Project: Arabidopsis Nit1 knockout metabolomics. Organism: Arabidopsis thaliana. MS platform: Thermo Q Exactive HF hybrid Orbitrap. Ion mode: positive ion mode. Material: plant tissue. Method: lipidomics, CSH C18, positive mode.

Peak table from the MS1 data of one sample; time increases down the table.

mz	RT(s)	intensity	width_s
599.5048	515	9.4e5	4
522.5618	515	8.0e5	3
150.0269	516	3.4e6	3
766.6513	516	4.5e6	4
710.6461	516	2.6e6	3
749.6235	516	1.0e6	4
397.3837	517	2.8e6	3
324.2174	517	2.6e6	18
413.2669	517	2.0e6	6
1016.8491	517	1.8e6	3
715.6021	517	1.6e6	3
395.3678	517	1.4e6	5
941.6535	517	1.4e6	4
747.6090	517	1.1e6	4
209.0812	517	1.0e6	4
436.3427	517	8.5e5	6
350.2548	517	7.1e5	25
626.5889	517	6.8e5	3
1021.8003	517	6.6e5	2
1015.8103	517	6.4e5	3
1011.8584	517	6.1e5	4
214.0779	519	1.7e6	29
217.0889	519	1.1e6	23
216.0949	519	1.0e6	27
214.0805	519	1.7e6	17
214.0743	519	6.4e5	22
721.6281	519	5.7e5	4
1040.2842	520	3.0e6	4
712.6612	520	1.3e6	5
626.6247	520	6.2e5	4
846.7202	520	5.8e5	6
670.6361	520	1.3e6	4
681.6349	520	9.3e5	4
676.5944	520	6.1e5	5
792.6126	521	1.7e6	4
635.5988	521	7.4e5	4
383.3680	521	6.8e5	4
150.0269	522	3.5e6	23
439.3942	522	3.4e6	4
421.3836	522	2.9e6	4
151.0756	522	1.7e6	3
477.4464	522	7.2e5	3
491.3893	522	6.5e5	2
795.6776	522	6.0e5	3
920.3129	522	5.6e6	3
921.3141	522	5.2e6	3
718.6851	522	4.0e6	4
750.6314	522	3.8e6	3
1016.8467	522	3.2e6	4
739.6018	522	2.9e6	4
734.6460	522	2.7e6	4
191.1070	522	2.2e6	3
789.5952	522	2.0e6	3
772.6142	522	1.9e6	4
749.6240	522	1.6e6	3
192.1632	522	1.3e6	3
295.2274	522	1.3e6	5
601.4986	522	1.2e6	2
533.4364	522	1.2e6	2
633.5983	522	1.1e6	4
423.3999	522	1.0e6	4
395.2953	522	1.0e6	3
397.3109	522	1.0e6	3
1010.8553	522	9.6e5	4
192.1689	522	8.8e5	3
465.3736	522	8.8e5	3
669.5614	522	8.5e5	3
192.4141	522	8.3e5	3
205.1228	522	7.8e5	3
783.7025	522	7.2e5	4
277.2168	522	7.2e5	5
329.3210	522	6.8e5	2
273.2582	522	6.5e5	3
765.6193	522	6.3e5	3
559.4520	522	6.3e5	3
784.5500	522	6.1e5	5
831.5809	522	6.0e5	3
531.4209	522	5.7e5	2
287.2011	522	5.6e5	3
191.0707	523	8.6e5	3
171.1494	523	5.5e5	21
163.1331	523	1.8e6	16
880.6289	523	7.7e5	6
691.6032	524	7.3e5	5
141.0006	525	4.4e6	14
156.1134	525	1.2e6	26
228.1053	525	9.1e5	27
479.3933	525	6.3e5	10
217.1953	525	5.5e5	7
636.6454	525	3.6e6	4
367.3365	525	2.2e6	3
409.3835	525	1.6e6	4
634.5569	525	1.4e6	3
704.6354	525	1.4e6	4
415.4305	525	1.3e6	4
259.2423	525	5.6e5	4
639.5124	526	2.3e6	3
675.5857	526	1.6e6	3
862.6183	526	1.2e6	4
709.5908	526	8.8e5	3
758.0024	526	7.5e5	4
637.5564	526	7.0e5	4
840.6133	526	5.5e5	5
680.5989	527	9.9e5	4
1021.8007	527	1.0e6	6
722.7039	527	7.4e5	4
543.4932	527	6.0e5	9
782.6475	529	7.4e5	3
828.7010	530	1.1e6	3
1083.3124	530	4.5e6	5
1055.1660	530	3.8e6	4
1081.3107	530	3.2e6	5
1106.3078	530	2.8e6	4
1040.2741	530	2.2e6	4
264.5688	530	2.1e6	4
1063.2949	530	1.9e6	3
866.6914	530	1.4e6	3
1124.3779	530	2.2e6	4
1055.4692	530	1.4e6	4
1057.3477	531	4.1e6	5
285.0100	531	6.7e5	4
1055.5075	531	6.4e5	4
263.5698	531	5.7e6	4
1082.3154	531	4.4e6	5
264.3192	531	3.6e6	4
264.0784	531	3.6e6	4
263.8288	531	3.6e6	4
263.5790	531	3.5e6	4
1105.3111	531	3.0e6	3
865.6884	531	2.9e6	4
1039.2770	531	2.4e6	3
264.3283	531	2.1e6	4
860.7327	531	1.6e6	4
1127.3785	531	1.5e6	4
1056.1251	531	1.1e6	3
304.2125	531	1.0e6	4
871.6787	531	8.5e5	2
1111.3656	531	6.3e5	4
219.0479	532	8.5e5	40
866.7287	533	1.1e6	3
233.1126	534	8.2e5	14
397.3836	534	2.4e6	4
713.5858	534	8.7e5	5
806.6286	535	2.1e6	3
708.6301	535	2.0e6	3
920.7718	535	1.5e6	4
913.6699	535	1.1e6	4
962.8196	535	7.9e5	3
919.7518	535	7.0e5	4
599.5047	535	5.7e5	2
214.1013	536	1.3e6	10
882.7348	536	7.0e5	4
163.1331	537	1.6e6	3
209.0811	537	1.1e6	12
764.6360	537	9.9e5	6
191.0707	537	8.4e5	5
704.6354	537	4.2e6	7
798.7136	537	7.7e5	9
413.2667	538	2.2e6	16
614.5890	538	6.9e5	4
709.5911	538	5.6e5	4
226.9517	539	8.1e5	15
901.7422	539	7.0e5	5
436.3427	539	6.0e5	14
1021.8003	540	1.6e6	6
611.5563	540	1.1e6	5
744.6669	540	9.5e5	4
414.2702	540	6.6e5	8
896.7880	540	6.4e5	6
216.9231	540	6.0e5	14
144.1749	540	6.1e5	15
141.0006	541	4.3e6	36
281.1654	541	1.1e6	16
1022.8033	542	1.3e6	6
684.6299	542	6.1e5	4
1016.8454	542	3.3e6	6
746.0025	542	1.1e6	4
814.6542	542	8.2e5	3
956.8079	543	6.2e5	3
756.7028	544	4.2e6	3
686.6461	544	2.1e6	4
413.3784	544	6.7e5	3
132.1385	544	5.9e5	16
214.0804	544	1.5e6	13
1115.3033	545	2.1e6	4
634.5202	545	6.5e5	3
367.2275	545	5.8e5	4
269.3037	546	6.8e5	4
1116.3018	546	1.9e6	3
1114.3026	546	1.9e6	4
688.6613	546	1.6e6	3
805.6625	547	2.8e6	6
763.6766	547	2.7e6	4
236.1679	547	2.1e6	7
177.1640	547	1.4e6	5
848.6511	547	1.0e6	5
557.5092	547	1.0e6	4
187.0578	547	1.0e6	20
747.6078	547	8.4e5	5
287.2736	547	7.1e5	3
133.1013	547	7.0e5	4
464.4341	547	6.9e5	2
197.4188	547	6.6e5	4
397.3837	547	5.9e5	3
768.7319	547	5.1e6	4
341.3208	547	4.9e6	5
409.3835	547	4.3e6	5
395.3677	547	3.9e6	4
217.1953	547	3.9e6	4
327.3049	547	3.8e6	4
785.8222	547	3.3e6	4
191.1796	547	3.2e6	4
189.1640	547	3.2e6	4
259.2423	547	3.0e6	4
449.4148	547	3.0e6	4
381.3520	547	2.9e6	4
273.2581	547	2.2e6	4
205.1954	547	2.2e6	5
599.5559	547	2.0e6	5
812.7568	547	1.8e6	5
231.2109	547	1.8e6	4
744.6676	547	1.8e6	6
285.2579	547	1.7e6	4
163.1483	547	1.6e6	5
257.2267	547	1.5e6	5
135.1170	547	1.5e6	4
271.2424	547	1.4e6	4
353.3207	547	1.4e6	5
478.4493	547	1.3e6	5
313.2894	547	1.3e6	4
355.3364	547	1.2e6	5
367.3363	547	1.2e6	3
517.4780	547	1.1e6	4
325.2895	547	1.1e6	4
393.3522	547	1.0e6	5
491.4620	547	9.9e5	4
188.0550	547	9.8e5	18
299.2737	547	9.2e5	4
784.3368	547	8.9e5	5
786.8070	547	8.0e5	3
219.2109	547	7.7e5	4
274.2614	547	7.5e5	3
147.1170	547	7.4e5	4
161.1326	547	7.1e5	3
243.2111	547	5.8e5	4
206.1985	547	5.7e5	3
490.4494	547	5.7e5	2
424.4027	547	5.6e5	3
203.1797	548	2.2e6	4
245.2268	548	1.6e6	4
137.1326	548	1.0e6	4
559.5243	548	8.8e5	3
529.4779	548	7.8e5	5
461.4150	548	7.6e5	4
196.1858	548	5.6e6	5
196.4307	548	5.3e6	5
545.5091	548	4.2e6	4
196.4365	548	3.5e6	5
477.4462	548	3.3e6	4
149.1327	548	3.0e6	4
811.7446	548	2.6e6	5
421.3834	548	2.6e6	4
792.6992	548	2.4e6	4
667.6184	548	2.2e6	5
439.3940	548	2.2e6	3
741.6174	548	1.9e6	5
531.4932	548	1.7e6	5
463.4306	548	1.6e6	5
613.5722	548	1.4e6	5
543.4932	548	1.2e6	5
339.3052	548	1.1e6	5
196.1745	548	1.1e6	5
475.4304	548	1.1e6	5
813.7690	548	1.0e6	5
786.8255	548	1.0e6	4
407.3680	548	1.0e6	4
747.6823	548	9.6e5	3
786.6551	548	9.6e5	4
423.3991	548	9.5e5	4
614.5744	548	9.4e5	4
175.1484	548	7.0e5	4
187.4209	548	6.5e5	5
785.1483	548	6.3e5	3
159.1169	548	6.3e5	2
123.1170	548	5.8e5	4
736.6606	548	5.7e5	3
489.4460	549	1.1e6	5
600.5591	549	9.0e5	4
585.5402	549	6.0e5	2
367.2677	549	9.1e5	6
847.6488	550	1.6e6	6
849.6472	550	9.3e5	3
1038.8868	550	8.2e5	5
218.1987	550	5.6e5	5
268.3003	550	4.1e6	8
864.6332	551	3.1e6	3
550.5931	551	7.9e5	3
1043.8421	551	6.6e5	6
163.1331	552	1.9e6	74
226.9517	552	9.3e5	6
214.1022	552	1.5e6	3
324.2173	553	1.6e6	5
236.0738	553	1.0e6	6
706.6512	553	5.8e5	3
125.5879	553	5.5e6	2
654.6195	553	1.6e6	5
703.6225	553	6.5e5	2
413.2667	554	1.7e6	3
1161.3366	554	6.8e5	2
1185.3811	554	7.7e5	3
1129.2006	555	2.1e6	4
1129.1301	555	1.1e6	4
285.0102	555	6.3e5	1
282.0741	555	5.2e6	3
1129.4648	555	3.9e6	3
282.8235	555	3.9e6	3
1156.3324	555	3.7e6	4
282.5837	555	3.4e6	3
282.3341	555	3.4e6	3
1114.2921	555	3.0e6	3
282.0842	555	2.9e6	3
1155.3274	555	2.7e6	5
282.8335	555	2.2e6	3
1113.2924	555	2.2e6	3
1179.3278	555	2.2e6	3
1198.3966	555	1.7e6	3
1129.5061	555	1.4e6	2
126.0320	555	1.2e6	3
782.7186	556	3.1e6	5
191.0705	556	9.1e5	4
599.4838	557	9.7e5	4
557.4361	557	9.4e5	3
273.2581	557	7.5e5	3
421.3107	557	6.5e5	4
463.3578	557	6.4e5	3
831.5664	557	6.4e5	3
327.3052	557	5.7e5	3
191.6648	557	4.5e6	4
191.9099	557	3.7e6	4
191.9155	557	2.6e6	4
787.5809	557	2.3e6	6
151.0756	557	1.8e6	4
829.5665	557	1.6e6	3
531.4207	557	1.2e6	3
679.6189	557	1.1e6	4
667.5467	557	8.5e5	3
144.1749	557	8.2e5	9
341.3210	558	7.5e5	3
899.7116	559	4.6e6	5
873.6953	559	1.5e6	5
794.6825	559	1.4e6	4
489.3735	559	7.6e5	4
353.2484	559	7.1e5	4
793.6631	559	6.6e5	5
680.6295	559	6.0e5	4
767.0343	559	5.8e5	3
965.8434	559	6.5e5	4
706.6514	560	3.2e6	7
786.7498	560	3.1e6	4
880.7197	560	2.2e6	4
543.4937	560	1.0e6	4
226.9517	561	8.4e5	36
324.2175	563	2.0e6	12
994.8606	563	9.7e5	6
711.6063	563	5.6e5	6
999.8161	564	7.1e5	11
247.1669	564	5.9e5	65
644.5990	566	8.0e5	5
214.1021	567	1.4e6	14
413.2669	567	2.5e6	10
543.4934	567	5.7e5	5
786.7487	568	7.1e5	4
1189.3234	568	1.9e6	3
1188.3224	568	1.5e6	4
160.0760	568	1.0e6	4
131.1626	570	2.4e6	7
216.9231	570	8.1e5	30
836.7295	570	8.5e5	3
890.0507	571	5.6e5	6
743.6480	572	9.3e5	4
214.0743	572	6.7e5	32
704.7082	573	3.6e6	5
415.4307	573	5.9e5	4
896.7892	573	1.9e6	3
679.6189	573	1.3e6	8
681.5597	573	1.2e6	7
387.3993	573	1.0e6	4
483.4931	573	9.1e5	4
180.6763	573	6.5e5	5
327.3051	573	5.9e5	4
704.6357	573	5.9e5	3
969.8051	573	5.7e5	10
966.8629	573	5.7e5	4
981.8068	574	5.6e5	4
642.6194	574	5.9e5	4
1016.8451	574	4.5e6	4
1021.7999	574	1.8e6	5
780.6670	574	1.1e6	4
749.6242	574	6.8e5	5
1023.8060	574	5.7e5	5
